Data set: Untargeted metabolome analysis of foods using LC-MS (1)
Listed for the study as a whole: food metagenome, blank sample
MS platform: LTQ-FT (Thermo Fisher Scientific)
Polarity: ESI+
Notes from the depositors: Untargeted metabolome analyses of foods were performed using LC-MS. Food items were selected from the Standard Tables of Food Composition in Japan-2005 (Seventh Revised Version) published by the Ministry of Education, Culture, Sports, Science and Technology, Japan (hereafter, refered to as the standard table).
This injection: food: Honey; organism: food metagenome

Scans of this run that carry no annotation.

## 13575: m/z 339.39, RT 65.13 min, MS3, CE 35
148.940:4 157.191:3 163.175:4 183.143:4 185.178:3 203.115:3 213.073:4 227.155:3 229.176:4 239.465:3 245.270:2 265.248:4 269.353:6 293.421:2 297.188:3 303.230:7 311.250:2 321.383:100

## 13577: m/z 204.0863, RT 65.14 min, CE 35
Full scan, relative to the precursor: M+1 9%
83.933:2 96.970:5 110.076:3 113.981:68 122.074:2 125.910:26 126.894:4 138.008:30 143.974:21 144.912:3 149.970:7 156.043:19 161.947:2 167.988:100 186.033:32

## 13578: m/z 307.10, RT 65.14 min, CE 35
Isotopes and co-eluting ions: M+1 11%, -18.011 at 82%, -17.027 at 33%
145.046:77 168.958:6 181.083:5 207.106:11 211.059:5 228.896:5 240.887:16 244.798:18 246.299:8 265.152:37 265.916:7 270.791:14 278.813:7 285.302:18 289.045:100

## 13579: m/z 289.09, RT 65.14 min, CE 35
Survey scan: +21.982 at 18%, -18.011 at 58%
135.129:6 149.003:10 166.887:4 182.961:4 200.196:14 208.139:11 209.024:7 211.046:10 212.945:9 214.960:4 222.831:14 235.292:14 241.198:5 243.160:6 245.255:4 246.068:4 247.305:5 252.965:39 261.028:11 269.256:12 271.128:100 279.902:77

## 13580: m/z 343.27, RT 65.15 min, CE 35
137.130:3 160.989:4 227.029:4 259.143:7 270.316:25 285.027:11 294.726:4 307.099:7 325.259:100

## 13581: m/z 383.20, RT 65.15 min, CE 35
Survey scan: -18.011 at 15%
193.091:10 211.132:12 220.977:20 235.201:19 251.274:20 252.831:9 263.203:9 281.155:15 283.146:11 295.185:13 299.307:9 303.028:14 306.928:13 309.303:14 321.290:9 323.255:22 337.305:10 341.732:20 347.366:15 364.416:35 365.292:100 366.203:12

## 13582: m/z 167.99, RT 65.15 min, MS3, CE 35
98.875:12 107.833:3 109.035:4 109.941:100 121.874:6 124.872:7 125.963:72 126.978:29 137.919:76 150.054:97

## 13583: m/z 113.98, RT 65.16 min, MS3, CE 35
95.927:100

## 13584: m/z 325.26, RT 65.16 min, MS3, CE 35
121.344:2 123.124:8 128.921:10 135.014:5 155.021:14 160.241:4 162.858:8 169.482:13 196.592:5 224.951:7 237.091:9 247.229:35 249.167:24 288.571:4 307.247:100 309.447:4

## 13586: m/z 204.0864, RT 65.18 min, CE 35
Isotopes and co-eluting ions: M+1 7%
83.946:3 95.857:24 96.969:4 113.988:61 125.975:21 137.950:31 144.018:16 144.952:2 149.987:11 156.035:24 162.183:3 167.892:100 186.048:39

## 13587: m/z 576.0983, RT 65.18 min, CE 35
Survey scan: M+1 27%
213.095:15 227.021:20 395.426:35 396.222:12 414.193:8 428.297:13 455.775:26 486.095:100 515.249:6 540.220:28 557.136:19 557.820:37 566.805:30

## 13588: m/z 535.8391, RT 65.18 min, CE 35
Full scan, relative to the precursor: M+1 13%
186.149:9 248.054:10 335.061:33 363.742:19 377.944:25 381.031:11 397.963:8 423.679:58 478.548:41 499.160:28 517.449:100 521.052:17

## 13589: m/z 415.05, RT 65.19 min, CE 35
193.052:2 196.183:3 270.037:3 283.154:2 286.211:3 294.081:5 297.193:7 301.963:5 311.117:4 313.299:10 322.116:3 324.199:35 325.092:100 340.261:9 341.817:3 368.438:4 371.365:6 376.963:5 379.134:9 396.962:63 398.035:3 405.784:4

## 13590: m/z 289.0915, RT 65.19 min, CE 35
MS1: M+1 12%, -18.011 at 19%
109.074:4 127.002:89 162.900:5 169.115:6 173.048:4 181.221:4 190.994:5 200.174:8 201.104:11 202.834:4 207.164:9 208.076:16 218.948:3 223.011:8 235.132:9 253.227:15 253.989:3 256.894:7 258.104:9 260.051:5 271.047:100 279.836:55

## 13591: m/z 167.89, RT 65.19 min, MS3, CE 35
93.939:3 97.816:4 108.015:2 109.935:100 122.070:6 126.001:69 127.106:13 138.001:21 140.038:15 149.973:52

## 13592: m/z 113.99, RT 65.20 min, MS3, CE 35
95.931:100

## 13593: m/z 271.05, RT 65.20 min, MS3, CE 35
65.635:22 135.248:19 168.826:7 171.149:29 192.963:24 197.095:8 207.273:31 209.148:5 222.943:43 235.194:41 253.128:100

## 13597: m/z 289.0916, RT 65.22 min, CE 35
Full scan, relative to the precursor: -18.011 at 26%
102.951:7 127.009:88 145.013:18 171.136:11 173.061:6 177.042:5 185.063:5 199.926:16 201.083:5 206.968:13 211.171:15 217.019:5 223.206:11 229.083:21 234.198:7 234.973:8 241.213:9 243.072:16 256.976:9 271.192:100 272.000:10 280.139:58

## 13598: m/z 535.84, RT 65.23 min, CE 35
198.902:31 217.986:28 225.821:26 295.287:58 307.364:55 312.884:47 354.343:56 355.218:100 363.122:23 364.418:24 392.116:51 420.084:21 424.074:83 432.453:61 436.467:27 444.276:55 445.347:92 447.270:20 475.847:55 498.818:62 517.295:62 518.408:52

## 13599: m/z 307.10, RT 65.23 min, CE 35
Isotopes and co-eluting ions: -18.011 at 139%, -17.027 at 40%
110.957:5 126.872:6 144.985:75 200.047:5 202.799:3 208.087:3 211.039:3 216.850:8 222.990:5 229.036:8 235.134:5 243.047:9 247.128:4 249.922:4 253.316:4 261.044:14 263.327:9 266.080:8 271.023:37 279.079:6 289.143:100 290.068:6

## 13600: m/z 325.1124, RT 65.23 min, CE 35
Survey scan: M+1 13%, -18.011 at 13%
142.083:2 218.060:18 228.866:2 233.093:5 236.770:10 248.298:12 251.942:2 267.951:4 269.203:26 270.169:25 272.053:7 281.248:4 287.831:10 289.993:100 302.839:5 307.842:30

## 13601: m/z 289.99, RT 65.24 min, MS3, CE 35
147.302:100 164.045:42

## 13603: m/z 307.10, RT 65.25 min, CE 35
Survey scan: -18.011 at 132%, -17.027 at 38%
98.913:3 109.071:5 127.102:4 131.039:3 144.893:22 163.053:2 181.024:13 200.123:6 218.121:5 224.802:3 237.286:4 240.977:9 247.070:5 252.818:4 259.170:4 260.193:3 263.102:9 271.149:2 271.914:5 288.994:100 291.909:6

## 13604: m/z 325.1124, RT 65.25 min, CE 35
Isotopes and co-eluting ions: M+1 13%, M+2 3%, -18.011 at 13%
158.975:14 163.072:5 176.213:12 182.173:3 223.205:17 224.131:7 226.919:4 230.167:10 251.085:15 258.806:7 267.013:9 268.328:24 269.136:82 272.148:11 280.162:9 285.080:8 290.019:100 308.083:70 309.102:11

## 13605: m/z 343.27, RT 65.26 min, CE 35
297.337:4 307.232:7 325.309:100

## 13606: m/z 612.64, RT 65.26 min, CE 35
264.233:27 378.073:87 467.033:10 514.466:100 521.044:12 522.746:26 528.467:11 594.451:22 595.403:22

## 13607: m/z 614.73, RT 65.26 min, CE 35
411.297:100 428.033:36 468.304:22 560.873:48 596.915:75

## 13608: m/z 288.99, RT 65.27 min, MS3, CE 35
211.244:53 228.915:44 230.923:24 241.203:78 245.185:39 261.201:44 271.208:100

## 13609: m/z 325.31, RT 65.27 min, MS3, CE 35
94.766:8 95.447:4 108.841:7 121.303:9 136.180:5 141.000:6 165.003:11 176.973:3 183.067:6 184.940:8 195.248:14 209.067:4 225.245:5 226.935:6 238.953:14 247.180:22 269.141:6 279.205:4 281.280:15 283.273:6 289.271:7 307.350:100

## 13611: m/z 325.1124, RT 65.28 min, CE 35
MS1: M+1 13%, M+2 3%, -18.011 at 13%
126.955:5 145.074:6 162.848:7 200.094:4 253.049:9 257.878:6 258.787:19 268.273:38 269.208:40 270.985:19 288.777:100 307.264:32 308.169:3
